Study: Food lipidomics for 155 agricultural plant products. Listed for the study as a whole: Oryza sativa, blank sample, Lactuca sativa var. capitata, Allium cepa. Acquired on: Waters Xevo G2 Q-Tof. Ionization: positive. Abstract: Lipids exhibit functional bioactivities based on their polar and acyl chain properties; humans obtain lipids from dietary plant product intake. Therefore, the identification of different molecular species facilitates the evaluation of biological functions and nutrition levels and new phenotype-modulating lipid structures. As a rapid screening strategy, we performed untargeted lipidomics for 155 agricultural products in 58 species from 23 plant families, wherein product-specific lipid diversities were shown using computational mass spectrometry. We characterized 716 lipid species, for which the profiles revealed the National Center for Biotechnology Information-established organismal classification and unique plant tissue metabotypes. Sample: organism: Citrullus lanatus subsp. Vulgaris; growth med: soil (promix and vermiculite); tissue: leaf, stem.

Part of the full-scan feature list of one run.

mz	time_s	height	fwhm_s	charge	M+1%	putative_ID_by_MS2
805.646	312	2.2e4	6	-	-
974.719	312	1.9e3	7	-	-
1340.804	315	3.2e3	7	2	110
893.538	316	9.6e5	9	1	70
893.869	316	2.6e3	7	-	-
894.695	316	2.5e3	9	-	-
892.531	317	1.1e5	9	-	-
894.637	317	7.6e3	5	-	-
844.683	319	3.9e4	7	1	56	C48H93NO10 [M+H]+
798.598	319	1.1e4	9	1	42
570.442	319	1.0e4	8	1	45
937.529	319	4.6e3	6	1	89
891.526	319	4.4e3	8	-	-
682.632	319	2.6e3	7	-	-
1018.739	321	9.4e3	8	-	-
907.521	321	6.9e3	9	1	79
586.542	321	1.8e3	8	-	-
852.667	323	3.5e4	8	-	-
552.431	323	3.1e4	20	1	47
786.599	323	5.1e3	18	-	-
758.564	323	3.6e3	30	-	-
806.659	323	3.3e3	8	-	-
952.589	323	2.5e3	16	-	-
784.582	323	2.3e3	9	-	-
612.553	325	2.1e4	5	-	-	C37H74NO5+
313.270	325	2.1e3	16	-	-
614.558	325	2.0e3	5	-	-
818.659	326	4.3e3	14	1	47
872.569	326	3.6e3	15	1	58
828.681	326	3.3e3	10	-	-
808.660	326	2.8e3	5	1	39
749.619	328	2.3e4	8	-	-
535.428	328	2.2e4	14	1	42
784.656	328	1.5e4	8	1	47
545.506	328	7.9e3	8	-	-
669.619	328	5.4e3	8	-	-
976.734	328	4.4e3	8	1	28
840.648	328	4.2e3	14	1	82
767.640	328	2.3e3	8	-	-
812.616	330	1.0e4	14	-	-
814.629	330	4.5e3	20	-	-
800.613	332	4.9e4	9	1	51	PE 40:2, C45H86NO8P [M+H]+
852.667	332	3.7e4	9	1	57
858.700	332	1.9e4	9	-	-	C49H95NO10 [M+H]+
1044.752	332	9.5e3	6	1	61
951.591	332	2.9e3	12	-	-
855.676	332	2.2e3	14	1	33
760.576	332	2.0e3	11	-	-
893.539	335	2.4e5	9	1	74
638.570	335	4.1e4	7	-	-	DG 36:2, C39H72O5 [M+NH4]+
892.534	337	1.7e4	8	-	-
551.422	339	3.1e3	21	-	-
603.534	339	1.9e3	10	1	52
816.663	339	1.8e3	6	-	-
854.685	341	1.2e5	6	1	59	C53H92NO7+
1072.770	341	1.0e4	4	1	65
828.668	341	8.4e3	11	-	-
1575.174	341	6.0e3	4	1	113
832.682	341	2.7e3	6	-	-
563.500	341	1.8e3	8	-	-
682.633	342	1.5e5	7	1	50	C42H83NO5 [M+H]+
652.623	342	9.3e3	5	1	46
1044.771	342	8.0e3	7	1	61
1003.770	342	2.2e3	7	-	-
978.753	343	3.2e3	8	1	60
915.565	343	2.4e3	8	-	-
711.669	346	2.3e3	7	-	-
829.650	346	2.0e3	13	-	-
872.717	347	6.3e4	7	1	53	C50H97NO10 [M+H]+
826.631	347	2.9e4	7	1	49	PE 42:3, C47H88NO8P [M+H]+
842.670	347	7.2e3	14	1	35
664.590	347	4.5e3	4	-	-
758.568	347	3.5e3	39	-	-
857.688	347	2.9e3	6	-	-
756.551	347	2.8e3	50	-	-
894.702	347	2.3e3	7	1	56
1046.776	348	1.3e4	7	1	65	C57H108NO15+
814.631	348	1.1e4	9	1	45	PE 41:2, C46H88NO8P [M+H]+
1051.727	348	2.6e3	6	-	-
854.687	350	3.2e4	6	1	62	C53H92NO7+
869.559	350	4.3e3	7	-	-
887.569	350	4.2e3	7	-	-
816.648	350	3.4e3	11	1	43
1052.774	352	7.3e3	12	1	73
830.687	353	3.3e4	6	-	-	C51H88O7 [M+NH4]+
684.648	353	1.6e4	6	-	-
654.640	353	5.0e3	6	-	-
802.634	353	1.7e3	11	-	-
1002.763	355	5.6e3	10	1	65
640.585	355	5.0e3	8	1	35
869.695	355	2.0e3	10	1	41
666.638	356	5.9e4	7	1	45	C42H84NO4+
696.651	356	2.0e4	6	1	54
856.702	358	6.5e4	7	1	58	C53H94NO7+
798.640	358	1.9e4	7	1	61
1046.788	358	1.1e4	7	1	64
818.686	362	3.7e3	5	-	-
841.653	362	2.8e3	11	-	-
1060.786	362	1.8e3	11	-	-
828.647	363	4.4e4	7	1	52	PE 42:2, C47H90NO8P [M+H]+
830.681	363	4.1e4	10	1	51	C51H92NO7+
747.606	363	1.2e4	17	1	60
824.688	363	3.8e3	7	-	-
784.658	365	5.0e3	11	1	34
871.571	367	1.1e6	10	1	59
668.654	367	2.2e4	7	1	47
872.722	367	1.9e3	15	-	-
785.657	367	1.7e3	15	-	-
844.700	369	5.0e3	10	1	43
1030.790	369	3.0e3	7	-	-
832.701	371	7.5e4	7	1	56	C51H90O7 [M+NH4]+
1022.787	371	2.4e4	7	1	64	C59H108NO12+
401.288	371	5.3e3	12	1	15
815.678	371	2.4e3	14	-	-
710.665	373	6.5e4	8	1	50
782.644	373	1.7e4	8	1	60
569.434	373	1.0e4	17	1	45
680.657	373	6.5e3	8	-	-
568.427	373	5.8e3	12	-	-
165.126	373	2.9e3	11	-	-
768.663	375	7.1e4	6	1	56	C53H86NO2+
1048.805	375	6.3e3	8	-	-
884.718	375	3.7e3	10	1	63
766.648	377	2.0e4	7	1	61
858.715	377	1.9e4	14	1	53
854.660	377	9.2e3	7	-	-
857.531	377	9.1e3	7	-	-
1074.804	377	6.9e3	7	1	48
860.536	377	3.9e3	7	-	-
842.661	379	8.7e3	9	1	39
870.689	379	1.7e3	20	-	-
1030.791	380	1.1e4	8	1	77
893.529	380	2.5e3	8	-	-
1460.955	382	2.9e3	12	1	101
682.667	382	1.9e3	8	-	-
648.605	383	1.2e5	8	1	50
737.474	383	1.3e4	7	1	49
613.570	383	1.2e4	8	1	49
690.651	383	2.6e3	7	-	-
694.668	387	1.0e4	7	1	52
1024.800	387	7.2e3	8	-	-
724.677	387	5.3e3	7	-	-
553.438	390	3.4e4	19	1	40
552.431	390	1.4e4	17	-	-
646.589	392	8.3e3	5	1	43
858.708	392	7.9e3	8	-	-
893.526	392	2.0e3	6	-	-
856.676	393	1.2e4	6	1	59	C49H95NO8P+
814.667	394	1.1e4	5	1	72
695.633	394	2.8e3	5	-	-
1050.813	395	4.3e3	6	1	65
694.635	396	3.8e3	6	-	-
873.569	397	2.5e3	3	-	-
696.685	397	5.8e3	6	1	55
1462.968	397	3.6e3	12	1	90
1463.964	397	3.4e3	7	-	-
860.729	398	1.3e4	5	1	56
738.693	401	4.4e3	6	-	-
553.436	401	3.3e3	6	-	-
708.683	401	2.4e3	6	-	-
739.696	402	1.8e3	6	-	-
882.688	404	2.1e3	3	-	-
1102.828	404	4.5e3	5	1	61
1107.782	404	2.9e3	4	1	64
873.590	405	1.8e3	1	-	-
882.700	405	1.8e3	3	-	-
870.690	406	2.6e3	6	-	-
1058.817	406	2.2e3	4	1	70
720.648	407	3.6e3	3	1	54
681.634	409	1.7e3	4	1	69
749.619	410	1.9e3	7	1	64
716.667	411	3.7e4	5	1	56
470.492	411	5.0e3	5	1	44
805.539	411	3.6e3	5	1	54
698.656	411	2.0e3	5	1	51
1464.977	411	2.4e3	8	-	-
391.282	412	1.9e3	8	-	-
1465.986	415	2.2e3	12	-	-
864.628	416	1.9e4	5	1	60
922.676	416	1.8e3	3	1	57
519.513	420	6.9e3	4	1	41
707.687	420	1.9e3	1	1	22
884.707	421	5.5e3	5	-	-
722.663	422	5.0e3	4	1	52
885.709	422	3.0e3	5	-	-
169.134	423	1.9e3	29	-	-
707.689	423	1.7e3	1	-	-
654.654	423	3.1e3	4	-	-
858.520	423	2.3e3	4	-	-
766.646	424	1.1e4	4	1	50
855.516	424	4.5e3	4	1	55
749.614	424	2.2e3	11	-	-
391.274	425	2.3e3	5	-	-
535.428	425	9.9e3	8	-	-
748.612	425	3.0e3	4	-	-
812.653	428	7.1e4	5	1	60
854.692	428	1.2e4	6	1	46
853.682	428	1.1e4	5	-	-
795.627	428	1.1e4	5	1	69
197.082	428	5.4e3	6	-	-
840.684	428	3.7e3	4	1	27
789.453	428	3.6e3	7	1	43
903.526	428	3.3e3	6	1	40
901.526	428	2.2e3	9	-	-
768.664	429	3.5e4	7	1	56
698.586	429	3.4e4	7	1	51
859.537	431	8.4e3	6	1	44
750.631	431	7.4e3	7	-	-
857.536	431	7.4e3	6	1	39
751.636	431	6.6e3	6	1	44
749.625	431	2.2e3	5	-	-
890.722	433	9.4e4	5	1	63
932.765	433	1.2e4	6	1	46
931.752	433	8.5e3	5	-	-
918.754	433	4.1e3	6	1	69
895.682	433	2.6e3	6	-	-
904.744	433	2.4e3	6	-	-
1006.811	434	2.4e3	6	-	-
535.430	437	9.6e3	9	-	-
594.479	437	5.9e3	10	1	47
840.703	438	2.1e3	7	1	68
695.704	438	2.0e3	4	-	-
381.406	438	2.1e3	5	1	30
696.719	439	3.8e3	4	1	46
637.649	439	2.2e4	5	1	52
381.410	439	3.0e3	6	1	27
866.728	442	3.8e3	6	1	83
866.719	443	4.3e3	7	1	73
498.524	444	3.0e3	4	1	37
616.565	444	5.4e3	5	-	-
893.545	445	2.1e3	23	-	-
897.693	447	2.7e3	5	1	68
892.738	448	1.5e5	6	1	65	TG 54:8, C57H94O6 [M+NH4]+
934.776	448	1.5e4	6	1	41
933.767	448	1.2e4	4	-	-
920.767	448	4.3e3	7	1	52
875.601	448	4.3e3	6	-	-
936.804	448	1.7e3	7	-	-
784.732	450	5.4e4	6	1	60
873.602	450	3.6e3	6	1	65
750.694	450	3.1e3	5	1	28
1008.834	450	2.3e3	17	1	78
749.694	450	2.1e3	7	-	-
547.544	451	4.9e3	5	1	45
854.720	451	3.5e3	5	-	-
916.796	452	2.9e3	6	1	69
651.663	452	2.4e3	6	-	-
619.641	452	1.8e3	3	-	-
704.635	453	3.0e3	5	1	59
782.646	453	1.8e3	7	1	80
842.723	454	4.8e3	4	1	57
918.752	455	1.7e3	2	1	43
1008.847	456	1.8e3	8	-	-
1181.784	457	2.3e3	9	1	71
391.284	457	2.0e3	31	-	-
149.932	457	1.8e3	18	-	-
537.442	458	9.3e4	10	1	38
536.436	458	8.7e4	17	-	-
553.441	458	8.5e3	10	1	45
203.180	458	1.9e3	7	-	-
535.429	459	2.0e4	9	-	-
581.434	459	1.6e4	9	1	44
722.717	460	2.6e4	6	1	53
654.618	460	2.5e3	7	1	59
687.678	460	2.4e3	9	-	-
704.705	460	2.0e3	5	-	-
868.738	462	1.1e5	6	1	61	TG 52:6, C55H94O6 [M+NH4]+
910.775	462	1.1e4	9	1	53
909.767	462	9.7e3	6	-	-
764.628	462	1.7e3	11	-	-
894.753	464	1.2e5	6	1	60
936.791	464	1.1e4	8	1	51
935.780	464	1.0e4	8	-	-
665.680	465	3.9e4	6	1	47
724.738	465	4.7e3	8	-	-
922.789	465	3.8e3	8	1	57
994.863	468	2.0e3	10	-	-
766.648	471	9.8e5	8	1	57
749.623	471	2.1e4	6	1	62
855.520	471	2.1e4	9	1	52
808.691	471	1.2e4	12	-	-
771.605	471	1.0e4	8	-	-
794.682	471	5.7e3	8	-	-
807.680	471	5.1e3	8	-	-
844.740	471	3.0e3	9	1	47
780.669	471	2.8e3	9	1	74
151.076	474	2.4e3	8	-	-
870.753	479	1.0e5	6	1	64	C55H100NO6+
912.794	479	1.1e4	6	1	52
911.781	479	7.7e3	6	-	-	C57H103N2O6+
896.769	481	5.0e4	11	1	65	TG 54:6, C57H98O6 [M+NH4]+
899.760	481	2.3e3	11	-	-
938.812	482	7.4e3	11	1	49
937.799	482	4.4e3	12	-	-
901.729	482	2.3e3	6	-	-
924.800	482	2.1e3	13	-	-
852.794	485	3.8e3	4	1	78
680.667	485	1.7e3	5	-	-
658.614	486	4.5e3	4	1	40
820.740	486	1.8e3	7	-	-
922.781	488	1.7e3	5	1	55
682.646	491	5.1e3	7	1	54
751.762	491	2.4e3	4	-	-
693.709	491	1.6e4	6	1	57
752.777	491	2.8e3	6	-	-
966.825	492	2.4e3	5	1	82
887.783	493	2.5e3	7	-	-
846.752	494	2.0e4	5	1	54	TG 50:3, C53H96O6 [M+NH4]+
888.787	494	4.2e3	5	1	34
872.767	496	5.2e4	5	1	60
914.806	496	8.4e3	6	1	52
942.805	496	1.7e3	6	-	-
913.794	496	5.4e3	6	-	-
901.801	496	1.9e3	7	1	47
877.724	496	1.9e3	7	-	-
790.779	498	4.4e3	5	1	66
797.742	500	1.9e3	7	-	-
796.737	501	2.2e3	6	-	-
713.652	502	2.3e3	6	-	-
672.626	503	1.2e4	6	1	41
939.811	503	4.4e3	8	-	-
714.666	503	2.0e3	7	1	48
898.784	504	3.4e4	7	1	66	C57H104NO6+
940.824	504	6.3e3	7	1	48
926.814	504	2.4e3	8	1	63
822.753	507	2.8e3	9	-	-
994.860	508	6.7e3	5	1	68
848.768	511	1.9e4	5	1	63	TG 50:2, C53H98O6 [M+NH4]+
890.808	511	4.4e3	5	1	43
889.793	511	2.4e3	4	-	-
810.751	512	2.3e3	8	-	-
707.689	513	5.9e3	5	1	54
765.739	513	1.8e3	7	-	-
924.797	514	3.6e3	6	1	70
724.718	514	3.4e3	5	1	48
874.784	514	1.5e4	11	1	56	TG 52:3, C55H100O6 [M+NH4]+
916.825	515	3.4e3	10	1	37
686.641	516	5.9e3	5	1	51
690.617	518	6.0e3	7	1	63
673.588	518	2.0e3	5	1	44
537.441	518	1.7e3	14	-	-
721.741	518	5.0e3	6	1	57
994.859	518	4.4e3	6	1	76
915.813	521	2.1e3	11	-	-
900.799	522	2.3e4	6	1	58	C57H106NO6+
941.829	522	2.4e3	7	-	-
942.839	523	3.9e3	7	-	-
704.632	525	4.1e3	6	1	53
409.380	525	3.0e3	6	1	30
391.282	526	1.7e3	9	-	-
824.767	528	4.1e3	5	1	63
1006.855	528	2.3e3	1	-	-
964.810	528	6.9e3	8	-	-
169.132	528	1.7e3	14	-	-
691.621	529	2.5e3	6	-	-
1005.847	529	1.8e3	6	-	-
965.815	530	4.7e3	8	-	-
1006.850	530	1.7e3	5	-	-
690.616	530	5.3e3	6	-	-
850.785	531	4.7e3	5	1	66
926.815	531	6.2e3	5	1	66
1023.893	532	2.9e3	6	1	34
700.658	532	6.7e3	5	-	-
1022.890	533	4.3e3	5	-	-
701.662	534	3.2e3	5	-	-
792.748	535	1.9e3	4	-	-
790.741	535	8.3e3	5	-	-
791.746	536	5.2e3	6	-	-
918.840	537	2.6e3	6	1	44
876.800	538	1.3e4	6	1	68	C55H106NO6+
917.827	538	2.0e3	6	-	-
692.633	540	9.1e3	6	1	53
693.632	540	5.2e3	4	1	20
675.607	540	2.6e3	7	-	-
902.816	541	7.7e3	7	1	69
546.508	541	1.8e3	1	-	-
391.283	541	2.1e3	6	-	-
871.570	541	1.9e3	2	-	-
752.749	542	3.6e3	6	1	54
545.506	542	5.7e3	5	1	47
735.719	543	4.1e3	6	1	60
169.133	543	1.8e3	15	-	-
1022.890	546	4.5e3	6	1	77
1064.926	546	1.8e3	4	1	49
928.831	550	4.1e3	6	1	67
828.780	552	2.0e3	5	-	-
978.862	553	4.0e3	6	1	89
994.840	553	2.2e3	1	-	-
1021.877	553	2.3e3	8	-	-
992.842	556	3.9e4	9	1	73
1034.878	556	9.9e3	7	1	45
1033.869	556	7.7e3	8	-	-
747.609	558	2.1e3	9	-	-
878.819	560	2.8e3	7	1	48
831.722	560	2.7e3	4	1	64
818.775	564	6.7e3	6	1	66
694.646	564	3.6e3	7	1	39
904.830	566	6.7e3	6	-	-
905.834	567	4.3e3	6	-	-
830.773	568	1.5e4	6	1	59
